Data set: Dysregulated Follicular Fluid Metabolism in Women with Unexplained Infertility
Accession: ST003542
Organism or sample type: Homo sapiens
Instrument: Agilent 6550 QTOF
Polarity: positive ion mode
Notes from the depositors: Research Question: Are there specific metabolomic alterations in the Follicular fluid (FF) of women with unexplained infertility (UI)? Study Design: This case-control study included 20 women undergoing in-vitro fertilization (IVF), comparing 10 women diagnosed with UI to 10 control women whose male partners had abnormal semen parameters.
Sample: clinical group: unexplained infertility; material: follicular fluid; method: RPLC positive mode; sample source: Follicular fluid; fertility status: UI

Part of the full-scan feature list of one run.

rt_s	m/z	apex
1052	140.054	7.5e2
1052	123.043	6.9e2
1052	172.988	6.7e2
1052	198.005	5.5e2
1052	227.076	4.9e2
1052	157.968	3.2e2
1054	376.896	1.5e3
1054	147.045	1.5e3
1054	131.117	1.4e3
1054	114.983	1.3e3
1054	259.057	1.1e3
1054	221.112	8.0e2
1054	241.047	6.4e2
1054	133.043	5.9e2
1054	239.030	5.6e2
1054	156.976	5.6e2
1054	138.990	5.1e2
1054	140.986	5.0e2
1054	202.999	4.5e2
1054	202.045	4.0e2
1054	362.861	3.1e2
1054	155.973	3.1e2
1054	211.086	3.0e2
1055	177.069	7.4e3
1055	158.973	2.8e3
1055	197.031	2.4e3
1055	207.079	1.0e3
1055	200.001	9.6e2
1055	163.072	9.1e2
1055	211.020	8.3e2
1055	145.068	7.8e2
1055	145.099	7.0e2
1055	165.033	4.5e2
1055	208.983	3.9e2
1056	121.024	4.2e3
1056	197.004	3.6e3
1056	200.000	1.0e3
1056	143.040	9.6e2
1056	187.062	7.6e2
1056	145.035	4.2e2
